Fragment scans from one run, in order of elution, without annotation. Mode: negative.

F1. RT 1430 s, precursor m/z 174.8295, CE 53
174.8288 = 32
146.9621 = 100
141.9563 = 14
118.9681 = 86
107.0870 = 15
90.9722 = 45
86.0301 = 18
76.0755 = 15
61.9883 = 15

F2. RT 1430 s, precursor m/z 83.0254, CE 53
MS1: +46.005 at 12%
83.0255 = 100
74.3909 = 39
70.1077 = 33
68.8401 = 32
63.0065 = 36
54.0061 = 32
50.1380 = 30

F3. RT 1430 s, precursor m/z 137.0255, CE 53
137.0260 = 21
93.0353 = 100
81.2475 = 19
70.7579 = 18
69.7876 = 17
54.1712 = 16
50.6610 = 12

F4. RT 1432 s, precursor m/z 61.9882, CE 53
61.9883 = 100

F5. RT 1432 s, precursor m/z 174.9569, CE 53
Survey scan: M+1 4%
146.9628 = 60
118.9680 = 100
90.9720 = 27
76.9023 = 20

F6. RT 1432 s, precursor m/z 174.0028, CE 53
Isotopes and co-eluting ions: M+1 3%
136.8658 = 7
61.9883 = 100
56.9913 = 7
52.0023 = 7

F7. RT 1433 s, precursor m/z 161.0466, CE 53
133.1361 = 90
115.0345 = 75
109.9243 = 76
91.9742 = 100
52.9644 = 64

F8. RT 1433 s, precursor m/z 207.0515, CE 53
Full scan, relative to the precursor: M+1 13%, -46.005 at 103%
102.4357 = 95
70.3847 = 100
51.9960 = 84

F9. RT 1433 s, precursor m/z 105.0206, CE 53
74.0393 = 58
66.0120 = 60
61.9388 = 60
59.0139 = 100

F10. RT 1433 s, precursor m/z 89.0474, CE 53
87.0093 = 96
71.0139 = 100

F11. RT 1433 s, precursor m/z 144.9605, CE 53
102.4040 = 100
99.2703 = 94
74.9025 = 82
74.4045 = 84
66.3507 = 83
60.5771 = 77
59.6466 = 69
58.4643 = 91
52.9564 = 71

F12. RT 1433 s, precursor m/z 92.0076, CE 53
81.4355 = 91
72.7359 = 86
66.0027 = 100
65.5470 = 86
57.4841 = 81
52.6124 = 89

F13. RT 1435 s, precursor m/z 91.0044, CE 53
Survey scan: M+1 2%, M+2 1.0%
77.4580 = 88
74.5538 = 100
73.4396 = 88
57.2231 = 82
56.3292 = 79
50.4970 = 75

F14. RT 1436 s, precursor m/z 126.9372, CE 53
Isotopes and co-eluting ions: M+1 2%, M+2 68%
115.6065 = 18
112.9071 = 18
111.2724 = 16
82.9464 = 100
82.9425 = 17
77.8600 = 23
66.7244 = 15
60.2516 = 17

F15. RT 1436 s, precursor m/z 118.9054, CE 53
110.3233 = 82
93.2487 = 100
83.2788 = 76
78.0020 = 74
57.5355 = 72

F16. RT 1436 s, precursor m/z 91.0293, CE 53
91.0293 = 100
87.1551 = 46
76.1115 = 61

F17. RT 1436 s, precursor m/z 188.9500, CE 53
180.8830 = 61
161.0254 = 59
146.0237 = 72
144.9612 = 77
101.8983 = 71
87.0092 = 100

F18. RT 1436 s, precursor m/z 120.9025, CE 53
113.9166 = 100
94.8905 = 96
50.9408 = 81

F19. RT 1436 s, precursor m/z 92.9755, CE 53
77.0112 = 97
74.9638 = 100

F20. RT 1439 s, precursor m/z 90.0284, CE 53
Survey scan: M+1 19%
90.0284 = 100
87.8329 = 5
78.9969 = 6

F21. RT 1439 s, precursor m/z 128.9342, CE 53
119.1821 = 87
116.4197 = 87
84.9434 = 100
72.6194 = 90
63.9623 = 59
58.7854 = 67
50.2079 = 57

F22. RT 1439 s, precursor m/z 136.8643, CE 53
136.8642 = 80
93.0352 = 100
80.9020 = 16
50.0613 = 14

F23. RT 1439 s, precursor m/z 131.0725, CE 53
100.5169 = 85
97.6109 = 64
97.4717 = 74
85.0661 = 100
74.4083 = 72
54.6682 = 65
53.9565 = 59

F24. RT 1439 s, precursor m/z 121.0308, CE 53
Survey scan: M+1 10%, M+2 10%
121.0309 = 100
91.9750 = 16
50.7774 = 12

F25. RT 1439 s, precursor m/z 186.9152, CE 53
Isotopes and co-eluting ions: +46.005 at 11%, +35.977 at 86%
106.9418 = 64
87.0093 = 100
51.9211 = 52

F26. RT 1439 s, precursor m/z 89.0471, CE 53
87.0096 = 51
71.0139 = 100

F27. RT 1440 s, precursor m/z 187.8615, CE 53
118.8328 = 100
50.2483 = 96

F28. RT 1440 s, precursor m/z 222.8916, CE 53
186.9155 = 100
127.1926 = 37
87.0094 = 61
68.4582 = 39
63.7141 = 35
63.4702 = 33
50.3850 = 42

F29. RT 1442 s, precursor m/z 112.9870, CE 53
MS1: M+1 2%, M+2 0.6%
101.1153 = 7
71.9389 = 7
68.9957 = 100

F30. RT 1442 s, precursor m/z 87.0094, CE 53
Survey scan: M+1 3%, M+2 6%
87.0093 = 100
64.6749 = 38
63.8691 = 35
61.3951 = 32
58.0589 = 31
53.3584 = 30

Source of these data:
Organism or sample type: Rattus norvegicus
Instrument: Thermo Q Exactive Orbitrap
This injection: treatment: fluoxetine; health: control (group housed); time: 3 weeks treatment; dose: 15 mg/kg/day; material: serum; chromatography: HILIC; SeQuant ZIC-HILIC (150 x 2.1mm,5um)
Study: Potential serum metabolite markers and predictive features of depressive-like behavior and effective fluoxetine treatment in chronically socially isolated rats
